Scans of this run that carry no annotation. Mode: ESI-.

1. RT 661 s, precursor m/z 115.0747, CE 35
{71.012, 100}|{115.075, 46}|{71.049, 13}|{68.994, 8}|{59.012, 7}|{63.956, 6}

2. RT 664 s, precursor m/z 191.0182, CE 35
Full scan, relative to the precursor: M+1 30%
{111.007, 100}|{85.028, 38}|{87.007, 36}|{112.010, 15}|{117.018, 9}|{129.018, 8}|{191.018, 7}|{154.997, 7}|{173.007, 6}|{72.992, 5}

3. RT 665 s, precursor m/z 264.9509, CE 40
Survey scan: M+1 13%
{166.973, 100}|{78.957, 88}|{176.934, 21}|{122.984, 17}|{158.924, 11}|{136.963, 10}|{148.963, 8}|{96.968, 7}|{184.985, 4}|{167.032, 2}

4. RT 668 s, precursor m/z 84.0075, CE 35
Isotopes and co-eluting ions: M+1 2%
{74.902, 100}|{53.827, 99}|{56.408, 90}|{62.775, 87}|{55.691, 85}

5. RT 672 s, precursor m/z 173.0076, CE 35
{154.946, 100}|{111.007, 47}|{154.958, 35}|{85.028, 11}|{155.945, 7}|{112.010, 6}|{76.968, 5}|{131.081, 3}|{154.998, 3}|{50.952, 2}

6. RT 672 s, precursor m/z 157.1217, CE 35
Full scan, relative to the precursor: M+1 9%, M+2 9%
{157.122, 100}|{113.059, 8}|{78.957, 5}|{134.972, 4}|{65.986, 2}

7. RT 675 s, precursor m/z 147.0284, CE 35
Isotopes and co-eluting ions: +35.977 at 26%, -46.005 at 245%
{147.028, 100}|{68.994, 34}

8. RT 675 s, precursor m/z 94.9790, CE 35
{76.968, 100}|{94.979, 60}

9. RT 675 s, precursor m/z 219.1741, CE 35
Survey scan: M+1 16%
{219.174, 100}|{78.957, 1}

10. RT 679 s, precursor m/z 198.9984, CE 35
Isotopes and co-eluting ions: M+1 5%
{128.995, 100}|{68.994, 26}|{58.992, 23}|{146.986, 17}|{159.112, 14}|{78.957, 7}|{157.097, 3}|{130.990, 2}|{181.133, 2}|{128.960, 2}

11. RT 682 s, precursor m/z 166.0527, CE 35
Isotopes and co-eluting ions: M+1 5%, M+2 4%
{166.053, 100}|{79.956, 35}|{68.994, 13}|{122.966, 5}|{80.964, 3}|{140.976, 3}|{60.992, 2}|{122.031, 1}|{56.994, 1}

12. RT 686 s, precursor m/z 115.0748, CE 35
{71.012, 100}|{115.075, 42}|{71.049, 12}|{68.994, 9}|{96.058, 7}|{87.055, 6}|{52.018, 5}

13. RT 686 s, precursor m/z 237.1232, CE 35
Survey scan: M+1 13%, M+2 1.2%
{237.123, 100}|{193.133, 15}|{166.053, 14}|{78.957, 10}|{218.910, 9}|{200.898, 4}|{94.979, 3}|{132.086, 2}|{228.887, 2}|{210.022, 2}

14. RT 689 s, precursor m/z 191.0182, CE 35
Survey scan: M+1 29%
{111.007, 100}|{87.007, 47}|{85.028, 34}|{112.010, 12}|{129.018, 6}|{191.018, 6}|{88.011, 4}|{86.031, 3}|{57.033, 2}|{110.977, 2}

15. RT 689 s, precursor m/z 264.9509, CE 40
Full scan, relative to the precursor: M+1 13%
{166.973, 100}|{78.957, 86}|{176.934, 22}|{159.112, 19}|{122.983, 17}|{148.963, 12}|{136.963, 11}|{96.968, 11}|{198.935, 10}|{158.924, 9}

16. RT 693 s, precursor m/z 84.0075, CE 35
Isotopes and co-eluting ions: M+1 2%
{73.020, 100}|{82.399, 90}|{73.470, 89}

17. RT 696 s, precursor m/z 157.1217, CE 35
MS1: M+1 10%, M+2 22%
{157.122, 100}|{113.059, 8}|{134.971, 5}|{78.958, 4}|{52.968, 3}|{65.890, 3}

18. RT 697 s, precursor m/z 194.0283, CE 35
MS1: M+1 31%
{96.968, 100}|{114.017, 84}|{176.927, 53}|{113.014, 41}|{89.014, 25}|{78.957, 21}|{176.894, 17}|{87.035, 17}|{88.010, 16}|{194.028, 10}

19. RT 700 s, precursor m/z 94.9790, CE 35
{76.968, 100}|{94.979, 65}|{77.968, 1}

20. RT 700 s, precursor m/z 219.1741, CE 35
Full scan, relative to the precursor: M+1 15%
{219.174, 100}|{78.957, 1}

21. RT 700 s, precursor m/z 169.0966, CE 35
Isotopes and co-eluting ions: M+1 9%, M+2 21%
{169.097, 100}|{142.122, 14}|{87.007, 13}|{125.096, 12}|{163.943, 9}|{102.944, 8}|{81.951, 8}|{58.028, 7}|{59.091, 7}|{65.920, 6}

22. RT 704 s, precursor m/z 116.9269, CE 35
{116.927, 100}|{60.992, 22}|{99.924, 16}|{72.968, 9}|{73.028, 9}|{59.012, 1}

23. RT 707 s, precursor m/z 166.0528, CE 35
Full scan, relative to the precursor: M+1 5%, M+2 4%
{166.053, 100}|{79.956, 36}|{68.994, 11}|{122.966, 6}|{80.964, 3}|{140.976, 3}|{60.991, 2}|{122.031, 1}|{56.994, 1}

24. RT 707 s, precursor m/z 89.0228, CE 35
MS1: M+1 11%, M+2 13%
{89.023, 100}|{71.012, 4}|{59.012, 3}|{73.010, 2}

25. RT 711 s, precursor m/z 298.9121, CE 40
{280.902, 100}|{214.912, 56}|{232.923, 22}|{298.912, 16}|{215.779, 4}|{224.760, 4}|{152.922, 4}|{91.877, 3}

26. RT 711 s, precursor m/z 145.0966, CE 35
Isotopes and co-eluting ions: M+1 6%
{145.097, 100}|{56.994, 28}|{100.984, 6}|{101.059, 6}|{60.992, 6}|{83.049, 5}|{71.013, 2}|{126.008, 2}

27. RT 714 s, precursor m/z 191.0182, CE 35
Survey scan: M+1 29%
{111.007, 100}|{87.007, 48}|{85.028, 32}|{112.010, 13}|{191.018, 7}|{129.018, 6}|{88.011, 4}|{86.031, 3}|{57.033, 3}|{110.976, 2}

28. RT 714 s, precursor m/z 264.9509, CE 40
{96.968, 100}|{78.957, 67}|{166.973, 32}|{145.097, 21}|{176.934, 8}|{122.984, 5}|{136.963, 5}|{148.963, 5}|{158.924, 4}|{236.802, 2}

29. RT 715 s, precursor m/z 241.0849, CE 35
{145.097, 100}|{214.909, 23}|{225.024, 19}|{78.957, 11}|{124.052, 8}|{99.068, 7}|{93.016, 7}

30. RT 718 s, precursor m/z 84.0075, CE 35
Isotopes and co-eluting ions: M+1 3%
{70.917, 100}|{68.316, 96}|{62.037, 93}|{61.760, 89}

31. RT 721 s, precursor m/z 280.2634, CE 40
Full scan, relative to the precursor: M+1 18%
{96.968, 100}|{78.957, 65}|{145.097, 54}|{58.028, 43}|{280.263, 24}|{147.912, 13}|{65.931, 12}|{102.897, 11}|{57.975, 11}

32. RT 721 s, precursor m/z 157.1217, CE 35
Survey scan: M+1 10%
{157.122, 100}|{116.927, 9}|{113.059, 4}|{133.857, 3}|{63.997, 3}|{139.076, 2}

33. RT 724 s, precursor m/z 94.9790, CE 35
{76.968, 100}|{94.979, 65}

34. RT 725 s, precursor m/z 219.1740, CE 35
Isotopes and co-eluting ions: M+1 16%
{219.174, 100}|{219.091, 1}|{219.130, 1}|{219.271, 1}

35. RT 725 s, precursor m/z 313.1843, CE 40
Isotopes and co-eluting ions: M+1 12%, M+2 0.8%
{145.097, 100}|{145.048, 1}|{145.138, 1}

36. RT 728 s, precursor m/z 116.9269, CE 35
{116.927, 100}|{99.924, 16}|{60.992, 6}|{73.028, 3}|{72.968, 3}|{100.924, 1}

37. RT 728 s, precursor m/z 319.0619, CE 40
{145.097, 100}|{154.946, 29}|{172.956, 14}|{145.143, 1}|{145.045, 1}

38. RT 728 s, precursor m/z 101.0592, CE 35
{56.994, 100}|{101.059, 81}|{60.992, 60}|{99.041, 5}|{71.012, 2}|{73.028, 2}

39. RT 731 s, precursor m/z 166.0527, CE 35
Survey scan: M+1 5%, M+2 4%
{166.053, 100}|{79.956, 34}|{68.994, 10}|{80.964, 3}|{122.966, 3}|{140.976, 2}|{122.031, 1}|{60.991, 1}|{79.976, 1}

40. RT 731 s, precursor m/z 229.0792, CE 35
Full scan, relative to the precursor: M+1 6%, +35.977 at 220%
{145.097, 100}|{181.058, 35}|{185.089, 21}|{199.069, 7}|{225.048, 7}|{163.047, 5}|{229.079, 5}|{141.065, 3}|{165.063, 3}|{183.073, 3}

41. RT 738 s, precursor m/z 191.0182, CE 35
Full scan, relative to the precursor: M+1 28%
{111.007, 100}|{87.007, 48}|{85.028, 30}|{112.010, 12}|{191.018, 7}|{129.018, 6}|{88.010, 4}|{57.033, 3}|{86.031, 3}|{110.977, 2}

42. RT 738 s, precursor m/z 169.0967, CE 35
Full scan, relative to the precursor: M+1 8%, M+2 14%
{169.097, 100}|{142.122, 11}|{125.096, 10}|{87.007, 10}|{71.012, 7}|{126.090, 7}|{159.103, 6}|{60.060, 5}|{111.862, 5}

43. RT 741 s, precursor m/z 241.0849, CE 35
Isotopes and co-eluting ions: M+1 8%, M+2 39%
{145.097, 100}|{194.089, 4}|{214.909, 4}|{213.829, 4}|{77.959, 4}

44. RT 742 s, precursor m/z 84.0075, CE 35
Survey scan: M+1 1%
{72.211, 100}|{76.170, 100}|{77.058, 97}|{68.874, 89}|{68.686, 82}|{55.447, 73}

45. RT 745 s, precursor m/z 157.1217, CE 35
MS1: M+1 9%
{157.122, 100}|{134.972, 6}|{113.059, 5}|{78.957, 3}|{59.012, 3}|{116.926, 3}|{87.992, 3}|{87.967, 3}|{113.074, 2}|{61.897, 2}

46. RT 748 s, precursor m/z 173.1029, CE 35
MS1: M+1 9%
{131.081, 100}|{154.946, 6}|{173.103, 5}|{132.084, 4}|{156.076, 3}|{114.054, 2}|{131.120, 2}|{131.061, 1}

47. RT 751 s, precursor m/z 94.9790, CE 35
{76.968, 100}|{94.979, 64}|{77.968, 1}

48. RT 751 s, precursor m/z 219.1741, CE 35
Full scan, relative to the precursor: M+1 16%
{219.174, 100}|{219.138, 1}|{219.092, 1}|{219.268, 1}|{219.132, 1}

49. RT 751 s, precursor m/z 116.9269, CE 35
{116.927, 100}|{99.924, 17}|{60.992, 12}|{73.028, 6}|{72.968, 4}|{71.048, 1}|{82.029, 1}|{59.013, 1}

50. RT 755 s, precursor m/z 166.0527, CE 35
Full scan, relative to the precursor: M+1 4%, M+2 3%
{166.053, 100}|{79.956, 35}|{68.994, 17}|{122.966, 3}|{80.964, 3}|{122.031, 1}|{140.976, 1}|{60.992, 1}|{79.976, 1}

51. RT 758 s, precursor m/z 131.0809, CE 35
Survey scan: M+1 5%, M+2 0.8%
{131.081, 100}|{87.043, 4}|{88.039, 3}|{113.070, 1}

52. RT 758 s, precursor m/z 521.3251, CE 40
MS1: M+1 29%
{173.103, 100}|{131.081, 68}|{156.076, 6}|{173.079, 1}|{173.134, 1}|{131.043, 1}|{173.045, 1}|{173.168, 1}

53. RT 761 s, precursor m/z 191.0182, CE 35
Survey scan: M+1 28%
{111.007, 100}|{87.007, 51}|{85.028, 32}|{112.010, 13}|{191.018, 7}|{129.018, 6}|{88.011, 5}|{86.031, 3}|{57.033, 3}|{173.007, 2}

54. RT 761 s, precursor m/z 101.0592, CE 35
{56.994, 100}|{101.059, 79}|{60.992, 61}|{99.041, 4}|{73.028, 2}|{57.033, 2}|{58.028, 2}|{83.925, 1}|{66.964, 1}|{69.903, 1}

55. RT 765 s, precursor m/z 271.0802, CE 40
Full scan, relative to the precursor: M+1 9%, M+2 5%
{96.968, 100}|{78.957, 35}|{96.942, 2}|{231.144, 2}|{114.933, 2}|{197.011, 2}|{194.024, 1}

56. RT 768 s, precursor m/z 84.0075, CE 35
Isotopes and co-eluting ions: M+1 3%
{57.045, 100}|{79.364, 99}|{54.348, 83}|{53.530, 83}|{57.129, 82}

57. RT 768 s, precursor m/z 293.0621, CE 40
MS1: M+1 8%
{96.968, 100}|{131.081, 99}|{78.957, 43}|{173.103, 23}|{221.153, 20}|{96.958, 16}|{236.104, 16}|{220.145, 11}|{113.981, 5}|{259.207, 5}

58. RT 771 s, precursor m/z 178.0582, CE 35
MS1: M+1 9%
{134.971, 100}|{94.979, 70}|{156.920, 63}|{138.909, 49}|{90.922, 41}|{59.995, 39}

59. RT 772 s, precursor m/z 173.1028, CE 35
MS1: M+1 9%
{131.081, 100}|{154.946, 11}|{173.103, 6}|{154.958, 5}|{132.084, 4}|{156.076, 3}|{131.042, 2}|{155.946, 2}|{114.054, 2}|{131.125, 1}

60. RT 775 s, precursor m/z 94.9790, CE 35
{76.968, 100}|{94.979, 72}|{77.968, 1}

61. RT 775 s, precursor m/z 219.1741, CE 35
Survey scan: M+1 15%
{219.174, 100}|{219.139, 2}|{219.267, 1}|{219.219, 1}|{219.094, 1}

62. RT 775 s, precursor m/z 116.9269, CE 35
{116.927, 100}|{99.924, 19}|{60.992, 17}|{73.028, 6}|{72.968, 6}|{59.012, 1}|{99.953, 1}|{90.910, 1}|{57.085, 1}|{60.025, 1}

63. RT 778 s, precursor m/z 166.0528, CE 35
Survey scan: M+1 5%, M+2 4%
{166.053, 100}|{79.956, 34}|{68.994, 12}|{122.966, 6}|{80.964, 3}|{140.976, 3}|{60.992, 2}|{122.031, 1}|{79.936, 1}|{56.994, 1}

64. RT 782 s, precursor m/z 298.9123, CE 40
{280.902, 100}|{214.912, 51}|{232.923, 15}|{298.915, 11}|{280.933, 4}|{61.073, 3}|{78.958, 2}

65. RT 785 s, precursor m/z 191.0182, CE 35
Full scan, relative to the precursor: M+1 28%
{111.007, 100}|{87.007, 50}|{85.028, 34}|{112.011, 16}|{191.018, 7}|{129.018, 6}|{88.010, 5}|{86.031, 4}|{57.033, 3}|{110.976, 2}

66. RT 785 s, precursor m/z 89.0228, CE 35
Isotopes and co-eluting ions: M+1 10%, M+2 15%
{89.023, 100}|{71.012, 4}|{59.012, 3}|{73.010, 2}

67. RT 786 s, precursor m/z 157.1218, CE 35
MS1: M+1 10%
{157.122, 100}|{134.972, 8}|{57.941, 2}

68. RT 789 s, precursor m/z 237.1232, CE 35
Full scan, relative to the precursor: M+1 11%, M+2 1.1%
{237.123, 100}|{166.053, 17}|{193.133, 16}|{78.957, 6}|{218.909, 6}|{129.982, 3}|{200.898, 3}|{198.917, 3}|{105.904, 2}

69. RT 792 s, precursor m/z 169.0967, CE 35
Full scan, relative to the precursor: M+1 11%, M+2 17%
{169.097, 100}|{125.095, 16}|{142.122, 10}|{153.943, 8}|{113.946, 7}|{99.112, 6}|{55.980, 6}|{74.957, 6}

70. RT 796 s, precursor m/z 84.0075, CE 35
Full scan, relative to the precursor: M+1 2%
{70.240, 100}|{67.442, 91}|{59.473, 85}|{76.972, 79}|{55.925, 77}|{50.720, 63}

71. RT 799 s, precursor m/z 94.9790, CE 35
{76.968, 100}|{94.979, 62}|{76.989, 1}

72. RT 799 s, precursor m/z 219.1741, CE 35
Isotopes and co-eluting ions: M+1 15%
{219.174, 100}|{78.957, 1}

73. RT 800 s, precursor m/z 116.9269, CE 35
{116.927, 100}|{60.992, 21}|{99.924, 16}|{73.028, 9}|{72.968, 8}|{59.012, 1}|{80.993, 1}

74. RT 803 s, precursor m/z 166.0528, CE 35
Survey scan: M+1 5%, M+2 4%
{166.053, 100}|{79.956, 37}|{68.994, 13}|{122.966, 7}|{140.976, 3}|{80.964, 3}|{60.992, 2}|{122.031, 1}|{56.994, 1}

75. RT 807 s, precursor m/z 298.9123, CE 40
{280.902, 100}|{214.912, 44}|{232.923, 16}|{298.913, 16}|{280.933, 4}|{119.060, 2}|{126.873, 2}|{125.861, 2}|{79.990, 2}|{50.902, 2}

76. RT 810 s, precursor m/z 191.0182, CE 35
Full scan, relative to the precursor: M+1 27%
{111.007, 100}|{87.007, 49}|{85.028, 31}|{112.010, 15}|{129.018, 7}|{191.018, 6}|{88.010, 4}|{57.033, 3}|{86.031, 2}|{173.008, 2}

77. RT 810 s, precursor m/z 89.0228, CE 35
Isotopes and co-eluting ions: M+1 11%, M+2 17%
{89.023, 100}|{73.010, 5}|{71.012, 3}|{59.012, 3}|{60.991, 3}

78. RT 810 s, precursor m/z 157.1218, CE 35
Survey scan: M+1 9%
{157.122, 100}|{113.059, 9}|{134.971, 7}|{78.957, 4}|{116.151, 3}|{117.985, 3}|{73.945, 3}

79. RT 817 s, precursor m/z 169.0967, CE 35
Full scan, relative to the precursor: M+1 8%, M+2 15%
{169.097, 100}|{125.096, 12}|{152.107, 9}|{153.090, 9}|{62.081, 8}|{55.969, 7}

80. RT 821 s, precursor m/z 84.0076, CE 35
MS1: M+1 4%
{65.992, 100}|{78.944, 90}|{75.109, 83}|{63.986, 79}|{78.085, 74}|{60.054, 73}|{68.024, 73}|{75.003, 68}|{59.947, 67}|{61.059, 62}

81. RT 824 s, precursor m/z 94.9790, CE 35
{76.968, 100}|{94.979, 63}|{77.968, 1}

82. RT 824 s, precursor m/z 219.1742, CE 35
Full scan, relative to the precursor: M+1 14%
{219.174, 100}|{78.957, 1}

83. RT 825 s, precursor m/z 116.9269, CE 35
{116.927, 100}|{60.992, 42}|{99.924, 19}|{72.968, 16}|{73.028, 14}|{59.012, 2}|{64.077, 1}

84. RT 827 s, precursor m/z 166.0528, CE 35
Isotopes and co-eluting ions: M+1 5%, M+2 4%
{166.053, 100}|{79.956, 34}|{68.994, 12}|{122.966, 6}|{140.976, 3}|{80.964, 3}|{60.992, 2}|{122.031, 1}|{56.994, 1}

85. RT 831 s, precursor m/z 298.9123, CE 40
{280.902, 100}|{214.912, 51}|{78.957, 32}|{232.925, 11}|{298.916, 7}|{280.853, 5}|{259.105, 4}|{198.804, 3}|{210.213, 3}

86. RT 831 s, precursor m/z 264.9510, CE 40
{166.974, 100}|{78.957, 94}|{96.959, 24}|{198.934, 23}|{176.934, 22}|{169.097, 18}|{96.968, 12}|{75.021, 12}|{122.984, 11}|{55.966, 10}

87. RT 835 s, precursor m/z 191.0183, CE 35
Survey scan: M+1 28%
{111.007, 100}|{87.007, 48}|{85.028, 32}|{112.010, 13}|{191.018, 7}|{129.018, 7}|{86.031, 4}|{88.011, 3}|{57.033, 3}|{110.975, 2}

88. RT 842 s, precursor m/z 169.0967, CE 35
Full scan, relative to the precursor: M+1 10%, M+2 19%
{169.097, 100}|{125.095, 21}|{71.012, 10}|{139.103, 8}|{103.105, 6}

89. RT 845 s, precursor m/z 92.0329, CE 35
{92.033, 100}|{73.010, 12}|{75.989, 7}|{79.613, 6}|{88.304, 6}|{81.402, 6}|{90.295, 5}|{52.126, 5}

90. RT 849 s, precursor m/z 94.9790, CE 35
{76.968, 100}|{94.979, 63}

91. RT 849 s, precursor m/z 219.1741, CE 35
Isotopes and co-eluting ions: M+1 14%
{219.174, 100}|{78.957, 1}

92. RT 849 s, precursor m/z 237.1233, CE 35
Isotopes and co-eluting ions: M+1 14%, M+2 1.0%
{237.123, 100}|{166.052, 20}|{193.133, 13}|{218.910, 10}|{78.957, 6}|{200.899, 3}|{149.971, 3}|{94.979, 3}|{107.096, 2}|{208.763, 2}

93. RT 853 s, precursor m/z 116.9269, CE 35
{116.927, 100}|{60.992, 31}|{99.924, 18}|{73.028, 14}|{72.968, 12}|{99.007, 2}|{67.909, 1}

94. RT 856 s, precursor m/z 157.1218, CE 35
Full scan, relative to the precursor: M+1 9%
{157.122, 100}|{134.971, 12}|{78.957, 9}|{113.059, 9}|{95.866, 3}|{104.042, 3}|{102.052, 3}

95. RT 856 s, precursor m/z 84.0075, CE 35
{53.973, 100}

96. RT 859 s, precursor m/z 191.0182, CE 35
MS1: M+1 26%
{111.007, 100}|{87.007, 46}|{85.028, 30}|{112.010, 10}|{129.017, 6}|{191.018, 5}|{88.010, 4}|{57.033, 3}|{86.031, 2}|{110.975, 2}

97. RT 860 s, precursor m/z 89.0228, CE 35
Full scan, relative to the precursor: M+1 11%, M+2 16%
{89.023, 100}|{73.010, 5}|{71.012, 3}|{59.012, 2}|{77.971, 2}

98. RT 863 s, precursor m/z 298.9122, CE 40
{280.902, 100}|{214.912, 50}|{232.923, 18}|{298.913, 14}|{78.957, 12}|{280.869, 5}|{87.069, 4}|{221.082, 4}|{123.979, 4}

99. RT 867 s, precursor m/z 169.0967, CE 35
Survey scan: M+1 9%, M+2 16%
{169.097, 100}|{142.122, 12}|{125.096, 10}|{107.026, 7}|{71.012, 7}

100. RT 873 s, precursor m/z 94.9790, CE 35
{76.968, 100}|{94.979, 63}|{58.970, 1}|{76.989, 1}

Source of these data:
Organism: Mus musculus
MS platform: Thermo Q Exactive Orbitrap
Genotype: wild type dam
Material: maternal serum
Treatment: 13C-glucose infusion of dam for 3 hours
Health: normal pregnancy (euglycemic)
Time: embryonic day 12
Run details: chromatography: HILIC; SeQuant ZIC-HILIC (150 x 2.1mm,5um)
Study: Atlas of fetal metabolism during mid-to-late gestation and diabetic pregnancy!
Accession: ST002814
